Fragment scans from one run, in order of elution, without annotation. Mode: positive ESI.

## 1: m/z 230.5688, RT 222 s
```
77.0377   8
95.0476   12
105.0322   97
106.0354   8
116.9999   5
149.0575   44
150.0609   5
160.9891   18
163.0251   9
178.9993   43
197.0096   70
198.0130   7
215.0199   100
216.0234   9
```

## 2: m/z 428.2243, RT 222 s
```
89.0587   14
133.0842   14
177.1098   7
180.1000   8
233.0706   6
251.0769   6
277.0948   6
300.1291   8
301.1179   6
403.2031   7
425.2164   34
425.7162   21
426.2150   10
428.2249   100
```

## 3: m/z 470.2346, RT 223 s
```
89.0589   4
110.0698   4
133.0844   3
156.0752   6
180.0995   4
263.1225   4
347.1639   4
391.1882   4
393.2050   4
437.2292   4
467.2263   25
467.7280   16
468.2296   6
470.2348   100
```

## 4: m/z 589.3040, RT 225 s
```
89.0583   5
133.0844   5
305.1529   3
349.1785   4
393.2044   5
395.1432   3
437.2296   5
481.2540   3
564.2834   4
586.2951   58
586.7972   33
587.2988   15
587.7993   5
589.3041   100
```

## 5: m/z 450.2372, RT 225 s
```
89.0583   10
133.0841   10
144.0753   4
166.0873   3
177.1100   7
180.1002   7
251.0765   4
277.0937   5
425.2167   4
447.2295   28
447.7309   18
448.2274   11
448.7280   4
450.2384   100
```

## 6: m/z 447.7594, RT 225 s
```
89.0584   87
130.0624   21
133.0843   100
144.0752   27
166.0862   25
175.0845   27
177.1089   56
180.0997   57
233.0682   23
251.0771   32
277.0931   28
309.0830   23
425.2157   30
445.2142   28
```

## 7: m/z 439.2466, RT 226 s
```
89.0582   91
126.0900   23
133.0841   93
164.0683   21
177.1108   56
180.0994   99
233.0749   73
299.1003   24
309.0844   58
311.1371   25
317.1452   33
327.0954   21
363.1181   20
437.2434   100
```

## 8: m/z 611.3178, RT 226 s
```
89.0582   4
133.0843   4
261.1271   3
305.1535   3
349.1787   3
393.2035   4
437.2293   4
481.2557   3
586.2963   3
608.3076   51
608.8098   32
609.3117   17
609.8130   4
611.3170   100
```

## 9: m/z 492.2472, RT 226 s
```
89.0580   4
133.0838   4
180.0997   6
199.1051   3
349.1804   3
393.2034   3
435.2138   4
437.2292   3
479.2406   3
481.2531   3
489.2383   17
489.7419   11
490.2427   5
492.2481   100
```

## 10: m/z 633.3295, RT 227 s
```
89.0584   5
133.0841   6
343.1614   15
344.1683   33
345.1715   4
393.2052   4
437.2299   4
469.2494   8
512.2317   5
630.3210   54
630.8227   33
631.3231   15
631.8251   4
633.3294   100
```

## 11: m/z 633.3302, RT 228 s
```
89.0583   4
133.0842   6
343.1607   14
344.1685   31
345.1722   4
393.2039   4
437.2289   4
469.2503   7
512.2309   4
630.3213   58
630.8223   36
631.3241   16
631.8252   5
633.3297   100
```

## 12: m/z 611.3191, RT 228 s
```
89.0585   9
133.0840   12
177.1100   4
393.2034   5
437.2292   5
468.2424   7
481.2550   4
486.2520   7
593.3240   5
608.3084   50
608.8098   30
609.3121   17
609.8142   4
611.3184   100
```

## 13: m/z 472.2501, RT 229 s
```
89.0583   11
133.0839   10
156.0756   4
166.0869   5
177.1100   7
180.0997   15
344.1649   5
345.1724   16
447.0917   8
469.2412   33
469.7440   18
470.2409   14
470.7394   5
472.2511   100
```

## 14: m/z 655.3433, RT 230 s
```
89.0585   4
133.0841   6
305.1531   3
349.1790   3
393.2038   3
437.2295   4
481.2554   3
652.3342   57
652.8353   38
653.3366   18
653.8381   6
655.3427   100
```

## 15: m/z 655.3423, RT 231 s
```
89.0582   4
133.0843   5
305.1527   2
349.1791   3
393.2033   3
437.2295   4
481.2549   4
525.2810   2
652.3339   49
652.8358   31
653.3364   16
653.8387   5
655.3425   100
```

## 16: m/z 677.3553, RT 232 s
```
89.0583   4
133.0845   5
177.1103   2
305.1538   2
349.1783   3
393.2038   3
437.2299   4
481.2552   4
525.2796   2
674.3468   47
674.8485   32
675.3497   15
675.8509   5
677.3555   100
```

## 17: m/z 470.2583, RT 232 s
```
110.0694   10
126.0899   7
156.0750   20
166.0844   15
180.1001   8
285.1562   7
344.1683   26
345.1761   100
346.1794   23
468.2996   12
470.2583   49
```

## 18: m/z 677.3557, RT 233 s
```
89.0584   4
133.0842   5
261.1283   2
305.1538   2
349.1790   3
393.2042   3
437.2294   4
481.2549   4
525.2808   3
674.3467   46
674.8483   31
675.3495   14
675.8503   5
677.3553   100
```

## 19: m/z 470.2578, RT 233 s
```
110.0695   7
126.0898   6
156.0753   16
166.0844   9
180.0997   7
285.1566   5
344.1687   11
345.1766   100
346.1799   24
468.2993   8
470.2584   62
```

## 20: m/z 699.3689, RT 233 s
```
89.0587   5
133.0842   8
177.1101   3
305.1530   3
349.1790   3
393.2036   4
437.2300   4
481.2553   4
525.2802   3
696.3599   44
696.8615   31
697.3624   16
697.8632   5
699.3684   100
```

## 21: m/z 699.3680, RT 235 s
```
89.0585   4
133.0841   6
177.1100   2
305.1536   3
349.1783   3
393.2041   3
437.2288   4
481.2546   4
525.2804   3
696.3593   40
696.8606   28
697.3614   13
697.8630   4
699.3678   100
```

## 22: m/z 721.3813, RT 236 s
```
89.0585   4
133.0842   7
177.1100   3
305.1534   3
349.1787   3
393.2046   3
437.2294   4
481.2556   5
525.2804   4
718.3721   38
718.8737   28
719.3749   13
719.8769   5
721.3811   100
```

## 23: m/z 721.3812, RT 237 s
```
89.0586   6
133.0841   9
177.1100   3
349.1787   3
393.2042   4
437.2294   4
481.2551   6
525.2798   5
569.3052   4
718.3719   35
718.8732   25
719.3749   13
719.8770   4
721.3805   100
```

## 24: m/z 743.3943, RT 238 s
```
89.0583   4
133.0842   8
177.1101   3
349.1783   3
393.2044   4
437.2299   4
481.2545   5
525.2798   4
569.3057   3
740.3843   34
740.8860   27
741.3878   13
741.8884   5
743.3934   100
```

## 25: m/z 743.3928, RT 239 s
```
89.0583   6
133.0839   10
177.1100   4
349.1775   3
393.2032   4
437.2294   5
481.2536   6
525.2789   5
569.3033   4
740.3838   32
740.8853   25
741.3860   12
741.8866   4
743.3926   100
```

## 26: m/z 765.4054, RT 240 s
```
89.0583   5
133.0841   9
177.1098   4
349.1783   3
393.2032   4
437.2293   4
481.2537   5
525.2794   4
569.3048   4
762.3967   32
762.8984   26
763.3994   12
763.9001   5
765.4052   100
```

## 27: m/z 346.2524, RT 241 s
```
83.0833   40
109.0970   31
124.0739   41
125.0927   43
126.0888   100
155.1044   42
173.1153   40
180.0977   66
196.1306   68
224.0556   27
242.0634   39
254.0667   40
341.1102   38
346.2509   36
```

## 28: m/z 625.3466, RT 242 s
```
180.0991   22
301.1495   9
343.1587   14
344.1669   33
466.2242   12
467.2310   8
468.2404   100
469.2433   34
470.2499   6
593.3216   74
594.3254   34
595.3298   7
622.0168   35
623.0197   8
```

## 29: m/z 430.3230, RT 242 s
```
100.0727   2
126.0894   1
128.0683   20
129.0712   1
140.1052   2
147.1145   1
156.0993   2
161.1288   4
255.2064   2
273.2165   4
274.2189   1
401.1322   2
412.3122   1
430.3236   100
```

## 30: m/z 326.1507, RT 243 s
```
83.0837   45
91.0526   39
105.0665   100
126.0879   99
133.0969   31
134.0921   33
145.0982   30
236.0557   52
242.0653   97
254.0684   88
255.1094   43
272.0731   45
288.1864   37
306.2013   51
```

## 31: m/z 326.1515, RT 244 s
```
81.0689   21
83.0844   53
105.0692   24
107.0845   20
126.0889   100
180.0981   27
224.0555   51
236.0562   33
242.0668   70
254.0666   48
255.1070   28
268.0811   30
272.0727   22
310.2335   30
```

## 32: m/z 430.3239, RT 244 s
```
126.0900   6
128.0688   27
133.0735   4
161.1307   4
165.0891   4
166.0840   7
175.0844   6
180.0995   7
255.2041   4
289.1508   4
293.1078   7
302.1476   8
401.1328   6
430.3237   100
```

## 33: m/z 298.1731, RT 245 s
```
83.0843   61
124.0743   37
126.0893   86
152.0679   29
166.0838   84
178.0832   26
180.0999   37
211.1215   25
212.1278   27
213.1339   33
225.1349   22
272.1463   29
285.1564   100
286.1580   26
```

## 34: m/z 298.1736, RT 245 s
```
83.0847   67
124.0732   32
126.0890   100
152.0688   30
166.0847   99
178.0828   25
180.0986   43
212.1275   34
213.1346   36
225.1374   37
226.1426   24
272.1488   43
285.1553   100
286.1583   30
```

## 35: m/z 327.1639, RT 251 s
```
95.0855   7
105.0693   7
131.0829   7
147.0646   11
161.0950   6
180.0996   20
202.0823   92
203.0890   18
204.0976   9
247.0818   8
306.2018   6
307.2051   11
325.2153   15
327.1645   100
```

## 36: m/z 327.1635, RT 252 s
```
107.0843   10
121.0984   9
147.0646   14
149.0950   10
180.0992   14
195.1212   8
202.0822   100
203.0858   17
229.0738   8
247.0818   8
306.2018   14
307.2064   23
325.2154   19
327.1627   87
```

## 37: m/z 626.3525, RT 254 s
```
89.0579   46
133.0841   68
180.0994   94
303.1657   86
327.1649   48
377.1653   58
466.2278   91
467.2304   33
468.2422   46
484.2367   26
502.2484   52
591.3063   42
593.3236   47
623.0218   100
```

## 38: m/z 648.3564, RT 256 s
```
89.0589   39
133.0842   71
177.1106   40
180.0998   56
244.1157   43
262.1257   87
303.1659   42
337.1003   100
377.1654   59
388.2785   54
481.2547   38
502.2485   73
525.2804   45
569.3060   41
```

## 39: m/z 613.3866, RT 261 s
```
122.0950   5
164.1052   7
180.0998   8
182.1155   100
183.1189   12
247.1778   24
248.1809   4
289.1880   6
307.1980   100
308.2014   20
```

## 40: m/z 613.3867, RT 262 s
```
122.0947   5
164.1051   6
180.1002   14
182.1157   100
183.1187   11
247.1775   23
289.1881   6
307.1981   78
308.2013   16
```

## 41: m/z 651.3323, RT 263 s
```
180.0997   42
262.1248   15
303.1657   25
307.1977   19
329.1806   33
331.1598   23
337.1013   100
338.1055   24
381.1678   18
388.2798   17
453.1638   19
506.2207   18
649.3171   30
649.3723   20
```

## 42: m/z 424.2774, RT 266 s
```
180.1003   2
285.1534   3
299.1721   2
300.1798   13
301.1852   6
406.2687   12
407.2710   3
421.1420   5
421.2168   1
421.2519   4
422.1455   10
422.2526   3
422.3293   2
424.2796   100
```

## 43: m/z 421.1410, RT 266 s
```
145.0976   3
180.1003   10
188.0665   5
272.1258   4
285.1553   6
294.1069   14
295.1144   4
295.1367   3
300.1800   19
301.1840   4
406.2712   13
419.1904   28
419.2343   21
421.1417   100
```

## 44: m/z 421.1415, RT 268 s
```
107.0846   3
109.0999   3
145.0992   4
147.1166   3
168.0995   3
180.0986   7
188.0664   2
294.1070   4
295.1417   4
300.1798   3
419.1898   9
419.2342   17
419.2857   3
421.1418   100
```

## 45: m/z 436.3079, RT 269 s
```
161.1309   47
180.1003   33
211.1458   44
229.1561   39
237.1596   39
239.1760   31
251.1773   29
255.1716   54
257.1880   31
363.2653   100
364.2687   29
381.2731   92
382.2796   34
399.2838   84
```

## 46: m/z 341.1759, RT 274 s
```
105.0323   95
109.0999   21
131.0005   46
149.0104   41
163.0732   75
167.0209   24
178.9983   25
197.0105   63
209.0672   23
215.0211   92
247.0803   46
253.1078   75
261.0991   26
271.1190   100
```

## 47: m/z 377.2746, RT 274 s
```
105.0321   32
149.0585   28
179.0004   29
180.0980   14
197.0095   49
197.0818   24
206.0856   15
209.0665   14
215.0204   62
258.0987   100
263.0782   16
295.0820   47
313.0915   21
375.1734   18
```

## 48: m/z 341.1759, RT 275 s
```
105.0317   100
149.0102   38
163.0735   59
178.9989   41
191.0574   24
197.0108   75
215.0210   95
235.0948   29
245.0653   42
247.0817   38
253.1075   49
263.0764   25
271.1193   79
295.0822   27
```

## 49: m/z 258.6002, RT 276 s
```
105.0322   78
106.0374   7
121.0632   6
160.9897   18
163.0737   36
164.0770   4
178.9998   39
197.0107   64
198.0112   7
215.0206   100
216.0230   9
233.0302   6
```

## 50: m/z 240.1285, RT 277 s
```
77.0374   4
95.0481   6
105.0324   100
106.0356   10
163.0739   23
```

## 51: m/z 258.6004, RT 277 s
```
77.0378   4
95.0483   5
105.0325   85
106.0358   10
112.9896   4
160.9892   16
163.0732   36
178.9999   38
191.0581   7
197.0101   63
198.0134   6
215.0207   100
216.0236   9
233.0320   5
```

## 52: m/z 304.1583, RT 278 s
```
80.0483   20
105.0318   36
160.9905   20
178.9988   36
180.0999   75
191.0574   24
197.0103   73
215.0205   100
229.0744   14
231.0885   25
247.0818   35
269.1031   66
271.1175   20
287.1134   87
```

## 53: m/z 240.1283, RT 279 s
```
95.0483   6
105.0322   100
106.0359   10
163.0738   21
```

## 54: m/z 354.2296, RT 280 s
```
100.0735   7
123.0766   7
126.0913   7
138.0896   14
180.1007   44
258.0613   12
269.1045   7
287.1151   11
305.1216   9
335.2150   10
351.1875   7
351.2083   9
352.2127   21
354.2296   100
```

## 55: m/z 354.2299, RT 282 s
```
93.0667   14
126.0870   15
133.0989   13
147.1158   16
180.1003   73
235.1355   15
237.0965   15
244.1385   17
247.0823   25
267.0508   14
351.1958   15
352.1690   14
352.2125   47
354.2292   100
```

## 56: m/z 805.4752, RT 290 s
```
148.1107   20
165.1371   6
180.1003   88
181.1034   10
209.1267   32
210.1302   5
305.1830   48
306.1860   10
388.2186   18
501.3016   18
502.3050   6
513.3011   100
514.3043   35
515.3073   6
```

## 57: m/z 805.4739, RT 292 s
```
148.1108   22
165.1367   7
180.1004   97
181.1033   11
209.1269   30
293.1836   5
305.1834   43
306.1858   9
388.2182   19
471.1847   8
501.3016   16
513.3007   100
514.3046   35
515.3085   6
```

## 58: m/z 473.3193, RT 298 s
```
149.0965   2
161.1318   1
180.1012   6
261.1075   4
273.2203   4
385.3069   1
414.3353   5
415.3385   2
453.3078   4
461.3045   2
470.3148   5
470.8134   3
471.3093   31
473.3198   100
```

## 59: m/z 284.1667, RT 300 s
```
105.0703   15
107.0848   11
131.0846   10
145.0990   15
159.1162   9
173.0911   13
182.0954   12
190.0966   16
198.1111   10
218.1318   20
227.1363   77
236.1415   100
245.1470   91
254.1511   39
```

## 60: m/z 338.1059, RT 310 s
```
105.0687   100
109.1000   10
121.1007   10
131.0849   10
165.0900   32
180.1009   24
189.0882   11
203.1057   13
224.0580   11
232.1138   18
242.0666   15
335.1821   10
336.1735   97
336.2676   10
```

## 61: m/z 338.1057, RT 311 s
```
105.0695   100
107.0857   14
109.1011   12
119.0835   12
149.0218   13
149.0973   12
165.0912   52
180.0994   23
203.1047   23
232.1116   16
319.2720   15
335.2738   17
336.1752   76
336.2734   11
```

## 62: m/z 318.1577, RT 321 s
```
120.0802   5
121.0872   5
138.0906   9
180.1011   100
181.1043   11
206.0477   19
224.0581   37
225.0611   5
240.0524   9
242.0686   48
243.0725   4
258.0633   4
```

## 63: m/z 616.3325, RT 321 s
```
148.0726   14
180.1011   85
181.1042   10
202.0829   58
305.1847   5
313.1504   12
315.1659   100
316.1692   13
325.1503   7
327.1657   31
349.1411   12
367.1515   21
456.2131   8
510.2233   13
```

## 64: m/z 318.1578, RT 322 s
```
120.0797   5
121.0877   6
138.0907   7
180.1008   100
181.1041   9
206.0477   18
224.0581   37
225.0615   4
240.0532   7
242.0687   50
243.0712   5
```

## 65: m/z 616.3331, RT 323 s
```
148.0724   14
180.1010   63
181.1042   8
202.0828   58
203.0862   5
305.1834   4
315.1661   100
316.1690   14
327.1659   31
328.1687   4
349.1406   9
367.1519   15
456.2137   6
510.2234   10
```

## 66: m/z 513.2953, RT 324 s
```
180.1009   100
181.1046   11
242.0686   6
269.1340   8
349.1412   22
350.1441   5
367.1520   41
368.1553   8
465.2488   19
510.3534   27
511.3582   13
```

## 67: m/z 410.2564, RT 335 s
```
145.1004   31
149.1315   17
199.1474   17
215.1786   23
309.2561   100
310.2597   22
337.2503   29
355.2617   97
356.2645   24
373.2713   21
392.2463   32
392.7487   17
401.2507   38
401.7533   20
```

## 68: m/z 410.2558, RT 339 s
```
145.1008   32
149.1320   14
199.1470   13
215.1788   19
309.2562   100
310.2595   19
337.2512   28
355.2616   86
356.2648   21
373.2725   21
392.2455   26
392.7472   16
401.2514   28
401.7518   18
```

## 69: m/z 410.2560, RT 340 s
```
145.1010   36
147.1160   14
149.1319   14
199.1475   13
215.1789   20
309.2563   100
310.2606   20
337.2509   28
355.2620   86
356.2650   21
373.2706   20
392.2462   21
401.2508   24
401.7523   16
```

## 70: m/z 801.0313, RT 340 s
```
355.2613   8
373.2717   15
391.2821   16
401.2507   5
409.2484   6
410.2557   10
411.2486   48
412.2517   13
413.2640   100
414.2674   23
604.3848   7
604.8864   5
605.3921   16
605.8941   11
```

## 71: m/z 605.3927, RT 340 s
```
355.2617   27
392.2466   20
400.2432   40
400.7451   20
401.2507   44
401.7522   20
409.2482   100
409.7500   47
410.2545   34
418.2533   49
418.7551   23
426.2507   57
426.7524   31
445.2236   34
```

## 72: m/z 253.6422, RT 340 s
```
105.0688   18
121.0998   21
145.1016   26
147.1156   31
159.1163   20
161.1319   18
173.1319   18
201.1226   17
204.1075   27
214.1124   23
215.0581   20
223.1169   100
232.1209   80
233.0693   47
```

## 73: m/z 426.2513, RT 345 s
```
109.1005   24
133.0994   23
145.1007   23
147.1167   43
149.0951   25
151.0767   29
165.0911   22
221.1163   43
235.1325   34
285.2419   100
317.2097   28
325.2545   45
371.2107   33
426.2525   55
```

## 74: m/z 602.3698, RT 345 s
```
125.0952   35
171.1019   23
189.1123   39
227.1276   100
299.2573   36
365.1335   20
371.2097   14
397.2206   53
415.2314   58
426.2511   21
445.2293   14
585.3264   21
599.3390   20
600.3889   14
```

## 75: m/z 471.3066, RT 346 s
```
159.1171   3
165.0899   17
259.1302   8
261.1103   4
353.1978   4
371.2099   10
429.2295   4
445.2236   10
447.2385   4
451.3291   16
452.3367   6
469.2910   51
469.3394   85
471.3056   100
```

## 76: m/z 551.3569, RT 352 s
```
124.0757   7
136.1119   54
137.1150   5
180.1018   100
181.1049   11
259.1798   40
260.1835   9
301.1899   7
426.2739   15
427.2771   5
548.3729   7
549.3704   8
```

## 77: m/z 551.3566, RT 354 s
```
124.0754   7
136.1118   56
137.1151   6
180.1018   100
181.1048   12
259.1802   42
260.1835   8
301.1902   7
426.2736   14
427.2770   5
549.3368   6
549.3718   6
```

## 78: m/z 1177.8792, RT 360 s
```
339.2676   5
357.2782   100
358.2815   25
375.2885   18
376.2919   5
785.5889   14
786.5925   7
```

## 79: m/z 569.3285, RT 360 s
```
105.0332   26
149.0590   34
355.1745   100
355.6757   46
357.2782   87
358.2814   33
363.1710   50
364.1778   43
372.1751   43
372.6772   27
413.2342   27
431.2455   35
449.2564   45
467.2631   23
```

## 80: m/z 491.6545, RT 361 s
```
105.0332   40
149.0596   64
150.0630   7
179.0012   4
197.0123   7
215.0226   11
267.0539   7
285.0638   9
334.0962   100
335.0987   14
371.0793   14
389.0898   10
475.1050   32
476.1087   9
```

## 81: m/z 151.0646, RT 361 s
```
77.0385   25
95.0488   33
105.0347   100
106.0377   12
149.0594   15
```

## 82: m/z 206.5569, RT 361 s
```
77.0380   13
95.0488   27
105.0347   100
106.0457   4
117.0000   13
160.9915   30
179.0014   67
180.0058   4
184.0018   5
197.0123   98
198.0152   9
```

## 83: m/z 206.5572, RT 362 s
```
56.9649   5
77.0384   14
95.0492   20
105.0344   100
106.0365   9
116.9995   9
160.9907   28
179.0016   48
197.0122   79
198.0146   6
```

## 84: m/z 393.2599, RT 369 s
```
145.1013   11
149.0587   13
154.9426   11
215.1778   17
228.9776   14
229.0736   10
337.2051   17
353.1703   15
355.2160   67
373.2244   80
374.2282   16
391.2432   55
391.2820   12
393.2594   100
```

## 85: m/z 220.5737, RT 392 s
```
77.0395   9
95.0486   14
105.0334   59
106.0403   4
117.0002   4
160.9927   24
179.0021   32
197.0129   74
198.0130   6
215.0233   100
216.0275   7
```

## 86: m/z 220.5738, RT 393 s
```
77.0404   11
91.0526   5
95.0497   12
105.0342   81
106.0366   12
116.9991   6
160.9919   17
179.0016   45
197.0131   87
198.0150   7
202.0130   4
215.0229   100
216.0287   10
217.0744   7
```

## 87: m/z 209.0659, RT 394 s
```
77.0395   24
95.0495   18
105.0338   100
106.0354   7
117.0019   5
119.0829   6
137.0257   6
149.0607   26
160.9936   11
174.9881   7
179.0033   35
197.0120   51
199.0653   9
203.0627   6
```

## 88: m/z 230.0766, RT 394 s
```
77.0388   6
95.0491   9
105.0341   59
106.0378   4
160.9916   16
179.0024   29
197.0128   60
215.0231   100
216.0278   5
```

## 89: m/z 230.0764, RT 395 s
```
77.0389   5
95.0492   11
105.0345   61
106.0383   5
160.9915   15
179.0022   37
197.0125   63
215.0234   100
```

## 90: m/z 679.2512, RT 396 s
```
337.1056   100
338.1085   21
365.1362   59
366.1398   13
676.4041   5
676.9044   4
```

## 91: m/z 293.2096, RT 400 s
```
93.0696   17
95.0855   11
105.0347   55
109.0653   9
109.1012   8
135.0821   9
145.0192   10
151.1096   16
160.9908   15
179.0022   39
179.1438   11
181.0392   9
197.0126   74
215.0232   100
```

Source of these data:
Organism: Homo sapiens
Mass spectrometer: impact
Material: Urine
Method: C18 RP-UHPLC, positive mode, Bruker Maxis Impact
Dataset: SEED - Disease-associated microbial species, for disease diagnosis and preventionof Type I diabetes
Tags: SEED Grants, GNPS, Metabolomics, Type 1 Diabetes
